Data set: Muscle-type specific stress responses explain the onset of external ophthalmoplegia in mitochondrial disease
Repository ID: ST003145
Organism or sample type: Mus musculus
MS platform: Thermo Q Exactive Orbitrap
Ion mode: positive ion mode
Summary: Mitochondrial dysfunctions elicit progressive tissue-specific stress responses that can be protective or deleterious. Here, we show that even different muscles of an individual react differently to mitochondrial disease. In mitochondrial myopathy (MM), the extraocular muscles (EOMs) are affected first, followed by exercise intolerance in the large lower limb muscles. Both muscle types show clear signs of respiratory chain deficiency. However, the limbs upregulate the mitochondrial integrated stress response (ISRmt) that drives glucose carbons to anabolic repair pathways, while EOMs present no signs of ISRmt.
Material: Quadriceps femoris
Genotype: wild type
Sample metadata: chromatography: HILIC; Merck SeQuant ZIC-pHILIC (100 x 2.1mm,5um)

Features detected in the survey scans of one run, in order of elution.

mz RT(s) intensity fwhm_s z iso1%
119.070 449 1.1e5 6 - -
180.102 449 8.2e4 32 - -
331.161 450 2.2e5 21 - -
206.095 450 2.1e5 12 - -
140.059 450 1.5e5 12 - -
171.063 450 1.1e5 18 - -
141.091 450 9.1e4 21 - -
266.106 450 8.6e4 16 - -
200.059 450 8.1e4 23 - -
59.073 450 8.0e4 8 - -
405.142 451 5.7e5 11 1 21
162.076 451 4.1e5 15 - -
434.122 451 1.5e5 14 - -
276.119 451 1.4e5 9 - -
138.022 451 1.3e5 18 - -
223.034 452 6.1e5 14 - -
146.980 452 1.8e5 29 - -
218.079 452 1.3e5 12 - -
287.118 452 1.3e5 18 - -
183.052 452 7.9e4 12 - -
257.124 453 1.4e6 22 1 13
140.143 453 5.1e5 32 - -
138.049 453 3.8e5 9 - -
336.159 453 3.2e5 39 - -
428.203 453 2.4e5 12 - -
304.115 453 1.1e5 12 - -
229.064 453 9.7e4 8 - -
100.051 453 9.7e4 15 - -
239.114 453 8.8e4 25 - -
174.113 453 8.1e4 20 - -
138.050 454 4.4e5 8 - -
261.145 454 4.2e5 13 - -
72.081 454 3.5e5 13 - -
116.102 454 2.6e5 4 - -
229.170 454 2.4e5 11 - -
101.060 454 1.3e5 16 - -
212.109 454 1.3e5 18 - -
245.016 454 8.1e4 11 - -
286.115 456 9.8e5 22 - -
222.097 456 1.9e5 14 - -
146.027 456 1.2e5 39 - -
236.149 456 1.2e5 15 - -
315.158 457 3.2e5 42 - -
70.065 457 2.4e5 13 - -
551.184 457 1.6e5 13 - -
170.081 457 8.6e4 26 - -
239.103 458 1.7e5 16 - -
195.102 458 1.2e5 13 - -
231.123 458 1.1e5 21 - -
235.080 458 9.0e4 27 - -
253.105 458 8.9e4 13 - -
255.145 459 8.6e5 18 1 12
385.256 459 2.4e5 23 - -
372.187 459 1.7e5 9 - -
262.069 459 1.5e5 12 - -
229.174 459 1.2e5 6 - -
419.213 459 1.2e5 14 - -
423.183 459 1.0e5 14 - -
276.138 459 9.7e4 19 - -
247.111 459 8.3e4 15 - -
246.095 460 1.7e6 11 1 8
112.051 460 1.3e6 4 - -
180.087 460 4.4e5 14 - -
60.045 460 2.6e5 20 - -
194.048 460 2.6e5 19 - -
250.051 460 1.9e5 30 - -
327.176 460 1.9e5 12 - -
258.109 460 1.7e5 16 - -
182.102 460 1.5e5 19 - -
208.133 460 1.1e5 19 - -
321.111 460 7.9e4 9 - -
236.073 460 7.8e4 26 - -
99.080 461 1.7e6 15 - -
234.077 461 1.1e6 33 - -
188.038 461 5.3e5 11 1 13
326.641 461 2.2e5 12 2 62
199.069 461 2.2e5 12 - -
178.090 461 1.9e5 19 - -
220.118 461 1.6e5 18 - -
205.118 461 1.2e5 21 - -
348.170 461 1.2e5 15 - -
267.108 461 1.0e5 9 - -
457.182 461 9.5e4 9 - -
342.202 461 8.1e4 29 - -
180.069 463 1.6e5 12 - -
339.213 463 1.2e5 13 - -
388.175 463 9.7e4 15 - -
158.045 463 8.8e4 11 - -
120.081 463 7.8e4 32 - -
116.104 464 3.3e5 11 - -
130.061 464 2.1e5 11 - -
250.109 464 9.3e4 19 - -
295.129 465 7.1e5 13 1 16
284.134 465 6.6e5 13 1 14
229.139 465 1.8e5 32 - -
116.140 465 1.5e5 15 - -
118.111 465 1.4e5 13 - -
100.084 465 1.2e5 9 - -
467.198 465 9.5e4 9 - -
266.075 466 1.8e6 20 - -
172.116 466 5.1e5 89 - -
188.092 466 4.8e5 15 - -
229.165 466 3.8e5 16 - -
59.069 466 3.0e5 15 - -
60.045 466 2.8e5 49 - -
175.071 466 1.7e5 12 - -
322.187 466 1.2e5 22 - -
159.077 466 1.1e5 21 - -
294.181 466 1.1e5 18 - -
192.175 466 1.0e5 34 - -
320.164 466 9.1e4 11 - -
253.130 466 8.5e4 21 - -
172.152 466 7.8e4 13 - -
190.107 467 1.8e6 101 - -
129.102 467 5.2e5 13 - -
188.128 467 3.9e5 13 - -
300.155 467 2.3e5 21 - -
212.087 467 2.1e5 13 - -
359.193 467 2.1e5 9 - -
204.134 467 2.0e5 14 - -
186.185 467 1.9e5 39 - -
228.069 467 1.5e5 14 - -
222.149 467 1.4e5 20 - -
477.162 467 1.3e5 20 - -
139.073 467 1.0e5 11 - -
327.195 467 9.1e4 14 - -
301.195 467 8.8e4 16 - -
509.160 468 2.9e5 14 - -
117.104 468 1.9e5 13 - -
317.146 468 1.0e5 13 - -
437.170 468 8.7e4 15 - -
104.066 468 8.3e4 16 - -
168.123 468 8.2e4 33 - -
154.025 468 7.9e4 9 - -
357.152 470 1.6e5 14 - -
341.182 470 1.4e5 20 - -
512.173 470 1.2e5 18 - -
455.181 471 9.0e5 16 1 23
367.143 471 6.7e5 15 1 26
153.041 471 6.3e5 13 - -
104.074 471 1.6e5 8 - -
229.170 471 1.5e5 8 - -
624.019 471 1.4e5 34 3 61
116.114 471 1.2e5 6 - -
497.612 471 1.2e5 15 - -
310.151 471 8.2e4 14 - -
300.192 472 3.4e5 21 - -
245.090 472 2.7e5 14 - -
70.065 472 2.3e5 14 - -
74.024 472 2.2e5 12 - -
244.083 472 2.1e5 14 - -
113.048 472 9.6e4 14 - -
148.097 473 1.9e6 16 1 7
178.107 473 1.3e6 12 1 9
134.118 473 6.3e5 33 - -
127.050 473 5.7e5 11 - -
155.010 473 5.1e5 11 - -
162.113 473 2.4e5 29 - -
189.123 473 2.0e5 14 - -
416.177 473 1.6e5 13 - -
172.037 473 1.6e5 8 - -
370.227 473 1.5e5 8 2 44
487.215 473 1.0e5 12 - -
244.076 473 8.6e4 9 - -
394.164 474 5.3e5 13 1 23
200.103 474 4.9e5 16 - -
204.087 474 3.0e5 39 - -
201.087 474 2.9e5 18 - -
174.096 474 2.1e5 18 - -
267.078 474 1.9e5 23 - -
246.080 474 1.4e5 16 - -
287.172 474 1.2e5 6 - -
212.081 474 1.1e5 14 - -
139.073 474 9.6e4 11 - -
105.068 474 8.8e4 12 - -
405.745 475 7.8e4 15 - -
58.065 477 2.1e6 7 - -
282.049 477 2.5e5 22 - -
215.139 477 2.0e5 16 - -
119.083 477 1.3e5 7 - -
497.946 477 7.8e4 12 - -
272.089 477 7.8e4 5 - -
623.685 478 2.2e5 20 - -
337.187 478 1.4e5 30 - -
461.199 478 1.2e5 13 - -
306.181 478 9.9e4 66 - -
82.053 479 1.7e6 28 - -
285.156 479 1.4e6 13 1 15
143.082 479 5.1e5 11 - -
118.080 479 4.3e5 9 - -
212.085 479 3.0e5 33 - -
740.060 479 2.5e5 20 3 80
265.138 479 2.0e5 19 - -
134.081 479 1.9e5 16 - -
281.113 479 1.7e5 14 - -
398.203 479 1.6e5 13 - -
215.128 479 1.2e5 15 - -
211.119 479 1.1e5 25 - -
233.138 479 1.0e5 11 - -
173.081 479 9.7e4 43 - -
